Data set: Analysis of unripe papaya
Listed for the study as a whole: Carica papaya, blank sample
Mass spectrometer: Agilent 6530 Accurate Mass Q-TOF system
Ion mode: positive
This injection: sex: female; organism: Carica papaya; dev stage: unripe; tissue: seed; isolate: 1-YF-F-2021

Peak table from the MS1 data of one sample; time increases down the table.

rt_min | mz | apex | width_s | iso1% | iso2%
22.26 | 182.968 | 1.4e3 | 6 | - | -
22.26 | 153.032 | 1.3e3 | 3 | - | -
22.27 | 239.128 | 1.4e3 | 7 | - | -
22.28 | 223.986 | 1.9e3 | 2 | - | -
22.30 | 168.049 | 2.9e3 | 33 | - | -
22.33 | 158.967 | 1.6e3 | 4 | - | -
22.33 | 107.071 | 1.2e3 | 7 | - | -
22.33 | 123.044 | 1.3e3 | 8 | - | -
22.39 | 223.988 | 1.9e3 | 7 | - | -
22.42 | 158.967 | 1.5e3 | 3 | - | -
22.42 | 107.070 | 1.2e3 | 12 | - | -
22.45 | 158.963 | 1.4e3 | 2 | - | -
22.45 | 182.968 | 1.3e3 | 15 | - | -
22.50 | 239.128 | 1.6e3 | 9 | - | -
22.52 | 158.966 | 1.7e3 | 19 | - | -
22.55 | 112.006 | 2.0e3 | 53 | - | -
22.56 | 128.023 | 1.3e3 | 65 | - | -
22.59 | 171.147 | 1.2e3 | 11 | - | -
22.68 | 171.145 | 1.2e3 | 6 | - | -
22.69 | 182.967 | 1.2e3 | 2 | - | -
22.70 | 239.127 | 1.6e3 | 10 | - | -
22.70 | 198.938 | 1.3e3 | 12 | - | -
22.70 | 152.036 | 1.2e3 | 13 | - | -
22.73 | 182.970 | 1.3e3 | 3 | - | -
22.77 | 149.952 | 1.2e3 | 31 | - | -
22.81 | 198.940 | 1.3e3 | 10 | - | -
22.82 | 158.964 | 1.3e3 | 3 | - | -
22.84 | 239.127 | 2.1e3 | 10 | - | -
22.86 | 492.325 | 2.0e3 | 3 | 44 | -
22.86 | 153.033 | 1.3e3 | 13 | - | -
22.86 | 227.181 | 1.2e3 | 2 | - | -
22.86 | 492.329 | 2.2e3 | 4 | 39 | -
22.87 | 245.192 | 1.3e3 | 4 | - | -
22.87 | 152.036 | 1.3e3 | 9 | - | -
22.89 | 223.987 | 2.0e3 | 32 | - | -
22.89 | 198.937 | 1.2e3 | 7 | - | -
22.94 | 223.986 | 1.8e3 | 3 | - | -
23.01 | 182.969 | 1.4e3 | 9 | - | -
23.02 | 158.966 | 1.5e3 | 10 | - | -
23.03 | 182.964 | 1.6e3 | 4 | - | -
23.05 | 182.969 | 1.3e3 | 2 | - | -
23.06 | 152.035 | 1.2e3 | 11 | - | -
23.08 | 223.987 | 2.0e3 | 20 | - | -
23.08 | 264.230 | 1.3e3 | 3 | - | -
23.09 | 223.988 | 1.7e3 | 2 | - | -
23.09 | 198.939 | 1.2e3 | 12 | - | -
23.12 | 198.936 | 1.2e3 | 3 | - | -
23.13 | 191.163 | 1.6e3 | 7 | - | -
23.15 | 59.050 | 1.3e3 | 9 | - | -
23.16 | 158.964 | 1.4e3 | 8 | - | -
23.18 | 359.146 | 2.0e3 | 6 | - | -
23.18 | 149.952 | 1.2e3 | 18 | - | -
23.20 | 198.938 | 1.2e3 | 23 | - | -
23.20 | 171.147 | 1.4e3 | 23 | - | -
23.21 | 239.126 | 2.4e3 | 18 | - | -
23.21 | 152.036 | 1.3e3 | 5 | - | -
23.23 | 261.108 | 1.2e3 | 22 | - | -
23.24 | 182.968 | 1.3e3 | 3 | - | -
23.28 | 158.967 | 1.5e3 | 9 | - | -
23.30 | 239.127 | 2.4e3 | 6 | - | -
23.33 | 214.179 | 1.6e3 | 9 | - | -
23.35 | 115.074 | 1.4e3 | 5 | - | -
23.35 | 182.967 | 1.3e3 | 5 | - | -
23.36 | 223.986 | 2.3e3 | 17 | - | -
23.42 | 489.328 | 2.2e3 | 4 | - | -
23.45 | 182.966 | 1.3e3 | 2 | - | -
23.46 | 173.151 | 1.7e3 | 6 | - | -
23.47 | 158.963 | 1.3e3 | 2 | - | -
23.48 | 255.937 | 1.3e3 | 35 | - | -
23.50 | 128.023 | 1.2e3 | 14 | - | -
23.51 | 112.006 | 1.9e3 | 62 | - | -
23.54 | 164.076 | 1.7e3 | 3 | - | -
23.54 | 152.035 | 1.4e3 | 6 | - | -
23.57 | 164.078 | 1.5e3 | 6 | - | -
23.58 | 240.130 | 1.3e3 | 3 | - | -
23.59 | 158.967 | 1.6e3 | 3 | - | -
23.61 | 171.146 | 1.2e3 | 7 | - | -
23.62 | 198.938 | 1.3e3 | 14 | - | -
23.66 | 221.072 | 2.2e3 | 9 | - | -
23.70 | 299.180 | 1.8e3 | 6 | - | -
23.71 | 182.965 | 1.4e3 | 4 | - | -
23.71 | 152.036 | 1.2e3 | 12 | - | -
23.72 | 221.136 | 3.8e3 | 7 | - | -
23.73 | 163.037 | 3.3e3 | 8 | - | -
23.76 | 158.970 | 1.2e3 | 2 | - | -
23.76 | 128.022 | 1.3e3 | 9 | - | -
23.80 | 182.972 | 1.3e3 | 2 | - | -
23.80 | 171.146 | 1.2e3 | 12 | - | -
23.81 | 122.963 | 1.4e3 | 9 | - | -
23.81 | 223.986 | 2.3e3 | 29 | - | -
23.87 | 158.967 | 1.4e3 | 16 | - | -
23.88 | 143.000 | 2.4e3 | 109 | - | -
23.91 | 256.153 | 1.7e3 | 7 | 23 | -
23.91 | 128.023 | 1.2e3 | 6 | - | -
23.94 | 308.205 | 3.2e3 | 5 | 25 | -
23.94 | 291.178 | 2.2e3 | 6 | - | -
23.97 | 191.162 | 2.0e3 | 8 | - | -
23.99 | 256.153 | 1.3e3 | 6 | - | -
24.01 | 168.049 | 3.0e3 | 161 | - | -
24.02 | 239.249 | 2.2e3 | 9 | - | -
24.06 | 158.967 | 1.3e3 | 6 | - | -
24.06 | 182.969 | 1.4e3 | 3 | - | -
24.09 | 171.147 | 1.2e3 | 10 | - | -
24.15 | 182.970 | 1.2e3 | 5 | - | -
24.16 | 198.938 | 1.2e3 | 25 | - | -
24.16 | 158.967 | 1.4e3 | 11 | - | -
24.20 | 343.293 | 1.9e3 | 5 | 30 | -
24.22 | 171.147 | 1.3e3 | 25 | - | -
24.23 | 279.082 | 1.2e3 | 9 | - | -
24.25 | 105.033 | 1.7e3 | 6 | - | -
24.25 | 118.091 | 2.2e3 | 4 | - | -
24.25 | 278.083 | 1.8e3 | 4 | - | -
24.26 | 256.152 | 3.4e3 | 7 | - | -
24.27 | 240.254 | 1.8e3 | 1 | - | -
24.27 | 323.078 | 1.6e3 | 6 | - | -
24.27 | 182.966 | 1.4e3 | 3 | - | -
24.27 | 307.101 | 3.6e3 | 6 | - | -
24.27 | 223.987 | 1.8e3 | 21 | - | -
24.28 | 57.034 | 1.5e3 | 4 | - | -
24.28 | 118.093 | 2.3e3 | 9 | - | -
24.28 | 271.171 | 1.7e3 | 6 | - | -
24.30 | 308.105 | 1.2e3 | 7 | - | -
24.37 | 182.967 | 1.4e3 | 6 | - | -
24.40 | 182.973 | 1.3e3 | 9 | - | -
24.42 | 239.250 | 1.5e3 | 4 | - | -
24.44 | 199.179 | 3.4e3 | 5 | - | -
24.50 | 198.938 | 1.3e3 | 9 | - | -
24.50 | 107.070 | 1.2e3 | 9 | - | -
24.54 | 182.965 | 1.3e3 | 2 | - | -
24.56 | 142.998 | 1.7e3 | 3 | - | -
24.57 | 158.968 | 1.6e3 | 18 | - | -
24.59 | 229.196 | 1.7e3 | 5 | - | -
24.60 | 112.006 | 1.8e3 | 26 | - | -
24.61 | 262.113 | 1.5e3 | 2 | - | -
24.61 | 152.036 | 1.2e3 | 15 | - | -
24.62 | 198.939 | 1.3e3 | 9 | - | -
24.62 | 182.971 | 1.4e3 | 2 | - | -
24.64 | 128.023 | 1.3e3 | 18 | - | -
24.65 | 225.193 | 1.7e3 | 5 | - | -
24.65 | 262.111 | 1.4e3 | 17 | - | -
24.70 | 286.272 | 1.4e3 | 3 | - | -
24.72 | 266.151 | 1.8e3 | 4 | - | -
24.76 | 270.170 | 1.4e3 | 2 | - | -
24.76 | 193.154 | 1.4e3 | 8 | - | -
24.77 | 211.167 | 1.3e3 | 6 | - | -
24.77 | 59.053 | 1.2e3 | 1 | - | -
24.78 | 250.176 | 2.9e3 | 13 | 26 | -
24.78 | 266.149 | 2.0e3 | 7 | - | -
24.79 | 277.082 | 1.7e3 | 28 | - | -
24.81 | 301.282 | 3.0e3 | 5 | - | -
24.84 | 112.006 | 1.9e3 | 16 | - | -
24.84 | 152.036 | 1.2e3 | 16 | - | -
24.85 | 128.025 | 1.2e3 | 1 | - | -
24.86 | 198.938 | 1.2e3 | 10 | - | -
24.89 | 59.050 | 2.1e3 | 14 | - | -
24.89 | 255.936 | 1.2e3 | 8 | - | -
24.91 | 223.987 | 1.9e3 | 26 | - | -
24.95 | 318.297 | 1.2e3 | 4 | - | -
24.96 | 182.965 | 1.5e3 | 4 | - | -
24.96 | 198.940 | 1.3e3 | 6 | - | -
24.97 | 254.135 | 2.0e3 | 5 | - | -
24.99 | 115.075 | 1.3e3 | 5 | - | -
24.99 | 270.169 | 1.5e3 | 14 | - | -
25.00 | 107.070 | 1.3e3 | 19 | - | -
25.04 | 128.023 | 1.2e3 | 24 | - | -
25.08 | 292.174 | 1.3e3 | 3 | - | -
25.11 | 181.121 | 1.4e3 | 6 | - | -
25.11 | 198.939 | 1.2e3 | 13 | - | -
25.12 | 158.967 | 1.2e3 | 28 | - | -
25.14 | 277.083 | 1.2e3 | 2 | - | -
25.14 | 112.007 | 1.8e3 | 17 | - | -
25.16 | 111.008 | 1.6e3 | 1 | - | -
25.21 | 171.147 | 1.3e3 | 29 | - | -
25.22 | 270.168 | 1.4e3 | 8 | - | -
25.24 | 223.987 | 1.9e3 | 20 | - | -
25.24 | 182.966 | 1.2e3 | 5 | - | -
25.27 | 240.130 | 1.7e3 | 22 | - | -
25.28 | 387.176 | 3.5e3 | 4 | - | -
25.29 | 404.205 | 1.2e3 | 5 | - | -
25.33 | 116.077 | 1.2e3 | 5 | - | -
25.33 | 223.986 | 2.0e3 | 18 | - | -
25.33 | 268.153 | 1.5e3 | 5 | - | -
25.33 | 238.113 | 3.2e3 | 6 | - | -
25.35 | 259.093 | 1.2e3 | 5 | - | -
25.36 | 164.077 | 1.5e3 | 7 | - | -
25.37 | 152.036 | 1.4e3 | 14 | - | -
25.40 | 608.399 | 1.2e3 | 2 | - | -
25.41 | 182.967 | 1.3e3 | 7 | - | -
25.42 | 158.968 | 1.3e3 | 11 | - | -
25.45 | 164.079 | 1.3e3 | 2 | - | -
25.46 | 277.080 | 1.2e3 | 3 | - | -
25.46 | 128.023 | 1.3e3 | 29 | - | -
25.48 | 489.332 | 2.0e3 | 5 | - | -
25.48 | 182.969 | 1.3e3 | 11 | - | -
25.48 | 184.132 | 2.2e3 | 6 | - | -
25.49 | 489.326 | 1.9e3 | 3 | 35 | -
25.49 | 152.104 | 1.3e3 | 5 | - | -
25.49 | 198.938 | 1.2e3 | 13 | - | -
25.57 | 107.070 | 1.3e3 | 16 | - | -
25.58 | 270.171 | 1.2e3 | 2 | - | -
25.59 | 164.078 | 1.2e3 | 7 | - | -
25.60 | 240.130 | 1.5e3 | 15 | - | -
25.60 | 168.049 | 2.7e3 | 80 | - | -
25.61 | 200.236 | 1.9e3 | 6 | - | -
25.64 | 288.287 | 1.4e3 | 4 | - | -
25.65 | 237.112 | 1.6e3 | 5 | - | -
25.66 | 302.266 | 1.4e3 | 4 | - | -
25.67 | 112.007 | 1.8e3 | 30 | - | -
25.69 | 270.167 | 1.3e3 | 7 | - | -
25.69 | 205.141 | 1.5e3 | 26 | - | -
25.69 | 219.183 | 1.4e3 | 7 | - | -
25.70 | 267.195 | 3.6e3 | 3 | - | -
25.72 | 267.193 | 3.1e3 | 7 | - | -
25.73 | 223.987 | 2.1e3 | 35 | - | -
25.74 | 316.281 | 1.5e3 | 4 | - | -
25.78 | 237.114 | 1.2e3 | 7 | - | -
25.80 | 267.194 | 1.2e3 | 5 | - | -
25.81 | 270.168 | 1.3e3 | 10 | - | -
25.82 | 164.077 | 1.2e3 | 6 | - | -
25.82 | 237.111 | 1.3e3 | 1 | - | -
25.82 | 240.131 | 1.3e3 | 5 | - | -
25.84 | 258.240 | 2.7e3 | 5 | - | -
25.84 | 171.146 | 1.2e3 | 18 | - | -
25.85 | 114.091 | 1.2e3 | 14 | - | -
25.86 | 277.080 | 1.3e3 | 3 | - | -
25.86 | 128.023 | 1.2e3 | 22 | - | -
25.90 | 182.967 | 1.3e3 | 1 | - | -
25.93 | 240.129 | 1.5e3 | 9 | - | -
25.93 | 171.145 | 1.3e3 | 4 | - | -
25.94 | 237.111 | 1.2e3 | 5 | - | -
25.94 | 277.083 | 1.4e3 | 9 | - | -
25.95 | 112.006 | 1.8e3 | 40 | - | -
25.95 | 270.166 | 1.2e3 | 1 | - | -
25.96 | 225.193 | 2.8e3 | 2 | - | -
25.98 | 225.145 | 1.5e3 | 6 | - | -
26.01 | 316.280 | 1.3e3 | 5 | - | -
26.07 | 122.961 | 1.2e3 | 1 | - | -
26.08 | 214.251 | 3.5e3 | 8 | - | -
26.08 | 420.225 | 2.6e3 | 7 | - | -
26.08 | 205.077 | 1.9e3 | 2 | - | -
26.09 | 129.053 | 1.8e3 | 6 | - | -
26.10 | 147.065 | 2.4e3 | 6 | - | -
26.11 | 790.374 | 2.3e3 | 5 | 52 | 20
26.11 | 494.250 | 1.3e3 | 4 | - | -
26.11 | 487.239 | 1.3e3 | 3 | - | -
26.11 | 455.152 | 2.3e3 | 5 | - | -
26.11 | 430.202 | 2.0e3 | 7 | - | -
26.12 | 182.062 | 2.6e3 | 6 | - | -
26.12 | 205.076 | 1.9e3 | 3 | - | -
26.12 | 795.327 | 1.7e3 | 5 | - | -
26.12 | 370.171 | 1.5e3 | 4 | - | -
26.12 | 811.302 | 1.3e3 | 4 | 54 | -
26.12 | 488.260 | 1.6e3 | 4 | - | -
26.13 | 433.236 | 1.7e3 | 7 | - | -
26.13 | 447.236 | 1.7e3 | 5 | - | -
26.13 | 223.988 | 1.6e3 | 4 | - | -
26.13 | 514.245 | 3.2e3 | 7 | 19 | -
26.13 | 122.067 | 1.3e3 | 6 | - | -
26.14 | 487.249 | 1.2e3 | 2 | - | -
26.15 | 182.967 | 1.6e3 | 3 | - | -
26.18 | 117.090 | 1.4e3 | 8 | - | -
26.21 | 158.152 | 1.3e3 | 14 | - | -
26.23 | 171.146 | 1.3e3 | 4 | - | -
26.23 | 182.966 | 1.3e3 | 4 | - | -
26.24 | 141.946 | 3.3e3 | 2 | - | -
26.24 | 125.975 | 2.6e3 | 2 | - | -
26.24 | 111.996 | 1.5e3 | 2 | - | -
26.25 | 141.957 | 3.5e3 | 108 | - | -
26.25 | 513.242 | 1.3e3 | 4 | - | -
26.26 | 409.159 | 3.2e3 | 5 | 29 | -
26.28 | 204.136 | 3.2e3 | 5 | - | -
26.28 | 172.167 | 1.9e3 | 7 | - | -
26.28 | 59.051 | 1.2e3 | 11 | - | -
26.28 | 143.000 | 1.8e3 | 9 | - | -
26.28 | 205.140 | 1.3e3 | 6 | - | -
26.33 | 240.129 | 1.2e3 | 11 | - | -
26.33 | 223.987 | 1.8e3 | 15 | - | -
26.34 | 125.985 | 3.0e3 | 12 | - | -
26.35 | 261.108 | 3.6e3 | 99 | - | -
26.35 | 228.194 | 1.9e3 | 10 | - | -
26.35 | 182.967 | 1.3e3 | 3 | - | -
26.35 | 198.938 | 1.2e3 | 4 | - | -
26.36 | 205.141 | 1.3e3 | 2 | - | -
26.36 | 231.247 | 1.2e3 | 3 | - | -
26.40 | 223.989 | 1.5e3 | 2 | - | -
26.41 | 270.168 | 1.2e3 | 1 | - | -
26.41 | 59.051 | 1.4e3 | 8 | - | -
26.43 | 228.266 | 3.0e3 | 7 | - | -
26.46 | 371.325 | 2.6e3 | 6 | - | -
26.46 | 302.267 | 1.2e3 | 5 | - | -
26.47 | 270.169 | 1.3e3 | 8 | - | -
26.51 | 228.194 | 1.9e3 | 37 | - | -
26.51 | 117.091 | 1.2e3 | 14 | - | -
26.52 | 223.989 | 1.7e3 | 2 | - | -
26.54 | 579.288 | 1.8e3 | 5 | - | -
26.55 | 128.022 | 1.3e3 | 4 | - | -
26.55 | 404.204 | 1.6e3 | 3 | - | -
26.58 | 418.219 | 3.0e3 | 6 | 31 | -
26.58 | 298.272 | 1.4e3 | 5 | - | -
26.58 | 513.242 | 1.5e3 | 5 | - | -
26.60 | 59.051 | 2.0e3 | 2 | - | -
26.60 | 117.090 | 1.5e3 | 19 | - | -
26.60 | 230.245 | 2.0e3 | 5 | - | -
26.65 | 143.000 | 2.2e3 | 53 | - | -
26.65 | 171.147 | 1.4e3 | 14 | - | -
26.67 | 230.248 | 2.1e3 | 2 | - | -
26.69 | 330.261 | 1.5e3 | 5 | - | -
26.72 | 182.966 | 1.2e3 | 3 | - | -
26.76 | 240.130 | 1.3e3 | 12 | - | -
26.79 | 318.297 | 3.0e3 | 4 | - | -
26.82 | 112.006 | 1.7e3 | 24 | - | -
26.84 | 125.985 | 3.0e3 | 133 | - | -
26.84 | 198.941 | 1.2e3 | 2 | - | -
26.85 | 230.245 | 1.4e3 | 20 | - | -
26.86 | 298.271 | 1.4e3 | 4 | - | -
26.87 | 205.141 | 1.2e3 | 16 | - | -
26.89 | 387.175 | 1.7e3 | 1 | - | -
26.90 | 143.002 | 1.5e3 | 4 | - | -
26.92 | 415.209 | 2.3e3 | 5 | 28 | -
26.95 | 230.248 | 1.2e3 | 2 | - | -
26.96 | 223.987 | 1.7e3 | 34 | - | -
27.03 | 387.177 | 3.1e3 | 8 | - | -
27.03 | 404.204 | 1.4e3 | 5 | - | -
27.04 | 228.193 | 1.8e3 | 11 | - | -
27.06 | 114.092 | 1.3e3 | 4 | - | -
27.10 | 249.183 | 1.5e3 | 2 | - | -
27.14 | 249.186 | 1.6e3 | 6 | - | -
27.14 | 128.023 | 1.3e3 | 9 | - | -
27.15 | 240.129 | 1.2e3 | 1 | - | -
27.16 | 640.341 | 2.1e3 | 8 | 37 | -
27.16 | 112.006 | 1.7e3 | 28 | - | -
27.16 | 240.130 | 1.3e3 | 7 | - | -
27.17 | 182.966 | 1.3e3 | 7 | - | -
27.17 | 267.192 | 1.3e3 | 7 | - | -
27.18 | 223.985 | 1.5e3 | 2 | - | -
27.18 | 555.288 | 1.3e3 | 5 | - | -
27.20 | 174.990 | 1.2e3 | 7 | - | -
27.21 | 250.998 | 2.2e3 | 4 | - | -
27.21 | 258.277 | 3.8e3 | 5 | - | -
27.23 | 252.994 | 1.5e3 | 7 | - | -
27.25 | 270.169 | 1.2e3 | 2 | - | -
27.28 | 117.090 | 1.2e3 | 17 | - | -
27.30 | 223.987 | 1.8e3 | 43 | - | -
27.35 | 228.194 | 1.5e3 | 14 | - | -
27.38 | 240.130 | 1.2e3 | 15 | - | -
27.41 | 182.964 | 1.2e3 | 1 | - | -
27.45 | 168.049 | 2.6e3 | 63 | - | -
27.46 | 59.052 | 1.3e3 | 24 | - | -
27.51 | 252.122 | 1.5e3 | 6 | - | -
27.51 | 152.036 | 1.2e3 | 24 | - | -
27.51 | 394.284 | 1.2e3 | 4 | - | -
27.53 | 393.283 | 3.0e3 | 6 | - | -
27.56 | 128.022 | 1.2e3 | 31 | - | -
27.57 | 228.194 | 1.5e3 | 11 | - | -
27.59 | 250.236 | 1.3e3 | 2 | - | -
27.59 | 89.060 | 1.2e3 | 9 | - | -
27.60 | 256.224 | 1.8e3 | 10 | 18 | -
27.60 | 171.146 | 1.7e3 | 34 | - | -
27.60 | 288.250 | 1.5e3 | 6 | - | -
27.61 | 220.195 | 2.3e3 | 3 | - | -
27.62 | 250.234 | 1.4e3 | 5 | - | -
27.62 | 318.189 | 2.7e3 | 8 | 24 | -
27.63 | 113.059 | 1.3e3 | 8 | - | -
27.67 | 240.130 | 1.2e3 | 16 | - | -
27.67 | 111.010 | 1.8e3 | 70 | - | -
27.68 | 171.149 | 1.2e3 | 5 | - | -
27.69 | 300.287 | 1.2e3 | 4 | - | -
27.70 | 228.195 | 1.5e3 | 5 | - | -
27.72 | 348.323 | 1.7e3 | 3 | - | -
27.74 | 114.090 | 1.7e3 | 65 | - | -
27.74 | 171.145 | 1.5e3 | 2 | - | -
27.75 | 520.335 | 3.1e3 | 5 | 29 | -
27.75 | 473.261 | 3.0e3 | 5 | 30 | -
27.76 | 119.084 | 1.3e3 | 5 | - | -
27.76 | 453.165 | 1.6e3 | 6 | - | -
27.79 | 520.339 | 2.2e3 | 2 | - | -
27.81 | 143.000 | 1.8e3 | 13 | - | -
27.83 | 171.147 | 1.3e3 | 6 | - | -
27.84 | 318.189 | 3.0e3 | 5 | - | -
27.84 | 228.194 | 1.5e3 | 6 | - | -
27.84 | 301.161 | 1.2e3 | 4 | - | -
27.87 | 171.150 | 1.6e3 | 2 | - | -
27.89 | 143.000 | 1.6e3 | 6 | - | -
27.90 | 480.306 | 1.8e3 | 5 | - | -
27.91 | 114.091 | 1.7e3 | 7 | - | -
27.92 | 318.192 | 1.2e3 | 3 | - | -
27.93 | 402.189 | 1.6e3 | 5 | 35 | -
27.93 | 237.182 | 1.5e3 | 8 | - | -
27.93 | 415.210 | 1.4e3 | 2 | - | -
27.96 | 415.207 | 1.9e3 | 8 | - | -
27.97 | 285.153 | 3.3e3 | 5 | 27 | -
27.97 | 171.148 | 1.3e3 | 6 | - | -
27.98 | 130.128 | 1.7e3 | 6 | - | -
27.99 | 199.168 | 3.7e3 | 7 | - | -
27.99 | 69.070 | 2.2e3 | 6 | - | -
28.00 | 478.288 | 2.8e3 | 2 | - | -
28.00 | 171.147 | 1.5e3 | 11 | - | -
28.01 | 112.006 | 1.8e3 | 16 | - | -
28.05 | 194.115 | 1.5e3 | 8 | - | -
28.06 | 194.118 | 1.7e3 | 3 | - | -
